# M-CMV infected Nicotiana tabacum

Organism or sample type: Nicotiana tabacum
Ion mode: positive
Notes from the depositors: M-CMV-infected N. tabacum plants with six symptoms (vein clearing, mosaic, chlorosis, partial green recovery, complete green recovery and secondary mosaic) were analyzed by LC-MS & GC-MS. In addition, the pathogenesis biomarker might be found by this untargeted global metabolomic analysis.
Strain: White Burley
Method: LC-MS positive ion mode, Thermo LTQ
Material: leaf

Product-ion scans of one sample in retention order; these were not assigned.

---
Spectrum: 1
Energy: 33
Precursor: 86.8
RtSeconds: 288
mz_values: [69.1, 86.9]
intensity_values: [1, 100]

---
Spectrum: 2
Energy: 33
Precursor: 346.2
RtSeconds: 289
mz_values: [155.0, 173.0, 195.1, 212.5, 213.1, 235.1, 257.1, 275.3, 293.1, 310.5, 311.2]
intensity_values: [5, 18, 17, 13, 100, 3, 4, 64, 73, 7, 43]

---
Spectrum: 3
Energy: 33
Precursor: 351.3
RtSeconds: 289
mz_values: [195.1, 235.1, 236.2, 253.2, 281.3, 282.2, 315.2, 333.2, 334.4]
intensity_values: [3, 34, 5, 10, 57, 6, 6, 100, 16]

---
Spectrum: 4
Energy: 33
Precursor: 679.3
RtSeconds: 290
mz_values: [333.2, 351.3, 514.6, 515.5, 661.5]
intensity_values: [3, 100, 3, 2, 2]

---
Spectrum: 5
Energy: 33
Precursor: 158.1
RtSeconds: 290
mz_values: [56.9, 101.9, 103.0, 116.0, 139.0, 158.1]
intensity_values: [2, 79, 2, 5, 2, 100]

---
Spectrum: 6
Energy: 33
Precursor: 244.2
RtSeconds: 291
mz_values: [226.2]
intensity_values: [100]

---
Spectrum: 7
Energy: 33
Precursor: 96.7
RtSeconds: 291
mz_values: [95.9, 97.0]
intensity_values: [100, 48]

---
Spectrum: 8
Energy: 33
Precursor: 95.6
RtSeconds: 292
mz_values: [94.9, 96.0]
intensity_values: [38, 100]

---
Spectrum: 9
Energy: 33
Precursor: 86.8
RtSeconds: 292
mz_values: [68.9, 86.8]
intensity_values: [1, 100]

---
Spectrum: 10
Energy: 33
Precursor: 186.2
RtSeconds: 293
mz_values: [56.9, 68.8, 71.0, 71.9, 85.0, 98.7, 109.1, 110.1, 112.9, 138.9, 149.1, 151.0, 153.1, 154.0, 157.1, 166.9, 168.0, 168.9]
intensity_values: [74, 2, 100, 2, 72, 7, 2, 10, 6, 3, 4, 3, 7, 5, 5, 23, 11, 29]

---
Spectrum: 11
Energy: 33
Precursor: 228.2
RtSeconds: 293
mz_values: [94.9, 97.0, 109.0, 129.0, 133.0, 135.0, 147.1, 151.1, 159.0, 175.1, 193.1, 194.2, 210.3, 211.2]
intensity_values: [4, 4, 4, 3, 2, 2, 3, 4, 3, 60, 100, 3, 45, 74]

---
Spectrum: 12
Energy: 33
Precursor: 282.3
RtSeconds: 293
mz_values: [250.2, 251.2]
intensity_values: [100, 11]

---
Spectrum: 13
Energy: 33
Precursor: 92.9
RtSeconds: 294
mz_values: [59.9, 93.1]
intensity_values: [1, 100]

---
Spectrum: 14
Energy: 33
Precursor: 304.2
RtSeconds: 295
mz_values: [199.1, 267.3, 285.2, 286.0, 286.8]
intensity_values: [16, 4, 16, 7, 100]

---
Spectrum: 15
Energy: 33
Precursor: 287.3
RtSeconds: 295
mz_values: [88.0, 102.0, 106.0, 145.0, 159.1, 173.2, 185.1, 187.2, 199.2, 203.2, 213.2, 227.2, 229.3, 231.2, 259.4, 268.5, 269.4, 270.3]
intensity_values: [4, 5, 7, 7, 5, 5, 4, 4, 9, 4, 11, 5, 13, 4, 6, 15, 100, 66]

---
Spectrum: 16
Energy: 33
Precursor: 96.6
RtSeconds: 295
mz_values: [95.9, 97.0]
intensity_values: [100, 51]

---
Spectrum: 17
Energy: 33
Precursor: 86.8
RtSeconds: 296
mz_values: [57.9, 68.0, 69.0, 69.9, 86.8]
intensity_values: [1, 1, 1, 1, 100]

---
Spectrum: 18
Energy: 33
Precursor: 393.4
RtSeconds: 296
mz_values: [361.3, 362.3]
intensity_values: [100, 21]

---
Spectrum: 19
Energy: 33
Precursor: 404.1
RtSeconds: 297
mz_values: [369.4, 387.2]
intensity_values: [2, 100]

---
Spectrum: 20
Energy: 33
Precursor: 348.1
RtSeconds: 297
mz_values: [195.0, 212.9, 295.1, 313.0]
intensity_values: [16, 100, 18, 12]

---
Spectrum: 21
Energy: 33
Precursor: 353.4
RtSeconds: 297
mz_values: [195.1, 235.1, 236.1, 253.3, 317.3, 318.5, 324.5, 325.3, 326.3, 335.3, 336.4]
intensity_values: [3, 37, 4, 11, 7, 4, 21, 76, 34, 100, 17]

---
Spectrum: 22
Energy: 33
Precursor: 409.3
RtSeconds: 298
mz_values: [185.3, 285.2, 286.4, 289.3, 290.3, 334.9, 364.2, 365.4, 372.5, 373.1, 374.1, 376.3, 377.3, 378.4, 379.3, 380.4, 390.7, 391.4]
intensity_values: [7, 11, 5, 100, 18, 4, 5, 5, 8, 15, 7, 17, 28, 5, 7, 5, 8, 11]

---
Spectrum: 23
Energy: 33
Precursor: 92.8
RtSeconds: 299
mz_values: [60.9, 93.0]
intensity_values: [4, 100]

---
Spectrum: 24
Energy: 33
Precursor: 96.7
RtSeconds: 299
mz_values: [55.0, 93.9, 96.8]
intensity_values: [1, 1, 100]

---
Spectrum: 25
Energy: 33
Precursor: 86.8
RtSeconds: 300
mz_values: [56.9, 58.9, 68.9, 69.9, 86.8]
intensity_values: [1, 1, 1, 1, 100]

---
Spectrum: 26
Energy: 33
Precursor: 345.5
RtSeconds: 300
mz_values: [228.1, 261.1, 270.1, 284.3, 289.2, 298.1, 299.1, 300.4, 301.6, 302.3, 303.3, 308.7, 309.4, 310.4, 313.1, 326.3, 327.1, 328.3]
intensity_values: [5, 3, 2, 18, 3, 100, 18, 3, 5, 53, 11, 3, 9, 5, 5, 21, 72, 23]

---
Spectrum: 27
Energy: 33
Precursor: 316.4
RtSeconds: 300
mz_values: [106.0, 135.0, 239.3, 245.4, 256.3, 260.9, 262.3, 263.3, 268.3, 280.3, 281.4, 297.1, 298.4, 299.4]
intensity_values: [29, 2, 2, 4, 7, 3, 2, 3, 3, 52, 10, 2, 100, 19]

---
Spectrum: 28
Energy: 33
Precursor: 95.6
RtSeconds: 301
mz_values: [94.9, 95.9]
intensity_values: [41, 100]

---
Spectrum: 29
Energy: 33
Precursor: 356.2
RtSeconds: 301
mz_values: [161.2, 179.1, 195.0, 196.9, 221.2, 285.4, 303.1, 321.2, 325.2, 338.0, 339.2]
intensity_values: [6, 3, 10, 100, 4, 4, 20, 22, 5, 77, 4]

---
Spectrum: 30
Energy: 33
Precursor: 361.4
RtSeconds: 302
mz_values: [153.2, 219.2, 220.3, 289.2, 315.2, 325.3, 342.4, 343.3, 344.3]
intensity_values: [2, 100, 11, 3, 3, 2, 4, 54, 12]

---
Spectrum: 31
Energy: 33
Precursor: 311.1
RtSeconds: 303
mz_values: [237.2, 255.1, 293.1]
intensity_values: [30, 45, 100]

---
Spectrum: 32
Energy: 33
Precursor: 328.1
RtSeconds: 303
mz_values: [192.1, 275.3, 293.2, 309.3, 310.1, 311.2]
intensity_values: [2, 26, 100, 6, 3, 3]

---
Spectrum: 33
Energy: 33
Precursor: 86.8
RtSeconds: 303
mz_values: [68.9, 86.8]
intensity_values: [1, 100]

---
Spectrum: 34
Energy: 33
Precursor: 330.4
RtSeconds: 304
mz_values: [101.9, 106.0, 258.2, 268.3, 275.5, 276.4, 277.3, 286.5, 294.0, 295.2, 311.3, 312.5, 313.5]
intensity_values: [2, 4, 3, 3, 5, 48, 7, 4, 100, 11, 4, 87, 22]

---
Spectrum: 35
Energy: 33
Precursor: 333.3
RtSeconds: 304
mz_values: [193.0, 263.1, 264.0, 277.4, 284.4, 296.8, 297.6, 299.3, 301.1, 313.8, 314.6, 315.3, 316.3]
intensity_values: [3, 75, 9, 8, 5, 5, 2, 6, 5, 3, 28, 100, 21]

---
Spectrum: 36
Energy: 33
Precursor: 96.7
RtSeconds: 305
mz_values: [68.9, 96.9]
intensity_values: [1, 100]

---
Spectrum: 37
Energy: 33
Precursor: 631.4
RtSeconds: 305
mz_values: [381.3, 469.4, 470.4]
intensity_values: [4, 100, 19]

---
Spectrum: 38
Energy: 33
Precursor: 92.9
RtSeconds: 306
mz_values: [60.9, 62.0, 74.9, 92.9]
intensity_values: [12, 2, 3, 100]

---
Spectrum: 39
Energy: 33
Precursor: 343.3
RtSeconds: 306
mz_values: [189.1, 220.1, 221.0, 245.3, 275.1, 283.2, 284.3, 297.2, 298.3, 301.1, 307.3, 308.3, 311.0, 324.3, 325.3, 326.2]
intensity_values: [30, 5, 3, 5, 2, 4, 8, 3, 4, 2, 8, 2, 5, 5, 100, 26]

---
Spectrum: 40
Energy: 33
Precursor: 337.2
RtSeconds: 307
mz_values: [159.0, 201.2, 215.0, 225.3, 227.0, 263.3, 267.1, 268.1, 273.2, 283.3, 290.2, 301.4, 302.6, 304.4, 305.2, 308.4, 318.2, 319.3]
intensity_values: [10, 16, 23, 9, 14, 9, 8, 37, 11, 9, 16, 21, 9, 14, 54, 17, 24, 100]

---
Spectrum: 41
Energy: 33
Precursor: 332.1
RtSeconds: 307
mz_values: [149.0, 315.0]
intensity_values: [13, 100]

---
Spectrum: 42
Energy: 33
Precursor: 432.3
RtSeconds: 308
mz_values: [415.2]
intensity_values: [100]

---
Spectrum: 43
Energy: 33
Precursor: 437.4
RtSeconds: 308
mz_values: [209.2, 243.1, 303.1, 304.3, 377.3, 407.4, 418.6, 419.3, 420.3]
intensity_values: [4, 4, 100, 14, 3, 7, 4, 21, 4]

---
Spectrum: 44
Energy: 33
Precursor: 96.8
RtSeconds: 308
mz_values: [95.9, 97.0]
intensity_values: [100, 35]

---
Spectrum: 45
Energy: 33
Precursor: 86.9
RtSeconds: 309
mz_values: [54.9, 56.9, 69.1, 86.8]
intensity_values: [1, 1, 1, 100]

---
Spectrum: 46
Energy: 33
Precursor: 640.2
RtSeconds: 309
mz_values: [239.0, 253.1, 340.9, 354.9, 442.3, 443.0, 478.2]
intensity_values: [3, 8, 9, 10, 11, 100, 5]

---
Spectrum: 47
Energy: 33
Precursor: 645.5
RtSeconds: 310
mz_values: [381.4, 483.4, 484.4]
intensity_values: [4, 100, 21]

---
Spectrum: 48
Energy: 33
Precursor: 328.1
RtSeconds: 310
mz_values: [109.1, 121.1, 137.0, 145.1, 155.0, 159.2, 171.1, 172.9, 199.2, 223.2, 235.2, 239.3, 257.2, 275.3, 293.2, 310.2, 311.2]
intensity_values: [3, 3, 3, 3, 16, 2, 8, 17, 3, 2, 10, 16, 16, 100, 42, 5, 3]

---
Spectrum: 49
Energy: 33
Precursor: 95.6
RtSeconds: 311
mz_values: [94.9, 95.9]
intensity_values: [41, 100]

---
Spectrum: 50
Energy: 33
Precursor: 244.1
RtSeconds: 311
mz_values: [151.2, 153.1, 191.1, 207.9, 209.2, 225.1, 226.0, 227.3]
intensity_values: [3, 16, 100, 12, 6, 5, 24, 5]

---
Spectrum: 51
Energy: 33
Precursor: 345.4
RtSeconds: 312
mz_values: [177.2, 219.1, 237.3, 247.2, 256.2, 285.2, 296.4, 299.1, 303.3, 309.1, 310.2, 312.8, 313.5, 314.4, 315.4, 326.7, 327.3, 328.4]
intensity_values: [3, 6, 2, 22, 3, 3, 3, 7, 3, 12, 3, 5, 3, 2, 2, 31, 100, 24]

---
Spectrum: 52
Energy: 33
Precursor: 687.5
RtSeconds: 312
mz_values: [227.1, 381.3, 395.3, 483.4, 484.4, 585.4]
intensity_values: [2, 6, 2, 100, 18, 2]

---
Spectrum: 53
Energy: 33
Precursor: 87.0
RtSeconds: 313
mz_values: [86.1, 86.9]
intensity_values: [16, 100]

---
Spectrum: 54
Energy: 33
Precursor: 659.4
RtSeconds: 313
mz_values: [395.3, 497.5, 498.4, 557.3]
intensity_values: [6, 100, 23, 2]

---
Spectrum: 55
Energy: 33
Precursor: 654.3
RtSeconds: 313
mz_values: [253.0, 354.9, 456.4, 457.1, 492.2]
intensity_values: [9, 19, 13, 100, 4]

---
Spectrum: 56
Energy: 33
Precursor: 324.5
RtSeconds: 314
mz_values: [99.9, 113.0, 207.2, 220.3, 221.3, 235.3, 239.2, 244.3, 258.2, 261.2, 262.3, 280.4, 286.3, 287.3, 288.3, 305.4, 306.4, 307.5]
intensity_values: [27, 9, 4, 4, 11, 5, 6, 7, 5, 6, 6, 9, 8, 19, 22, 31, 100, 11]

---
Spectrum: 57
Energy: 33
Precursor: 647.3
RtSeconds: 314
mz_values: [306.4, 323.4, 324.4, 325.5]
intensity_values: [3, 20, 100, 3]

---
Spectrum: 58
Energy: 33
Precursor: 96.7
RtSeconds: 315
mz_values: [95.9, 96.9]
intensity_values: [100, 55]

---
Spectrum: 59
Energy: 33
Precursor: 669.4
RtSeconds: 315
mz_values: [344.6, 345.6, 346.4, 347.4]
intensity_values: [5, 38, 100, 4]

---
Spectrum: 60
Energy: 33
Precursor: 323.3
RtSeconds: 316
mz_values: [99.9, 113.0, 207.3, 220.2, 221.2, 235.3, 243.1, 244.3, 258.3, 261.4, 262.4, 280.3, 286.5, 287.3, 288.4, 304.3, 305.3, 306.3]
intensity_values: [24, 7, 8, 7, 11, 6, 7, 9, 6, 9, 9, 8, 15, 22, 19, 21, 63, 100]
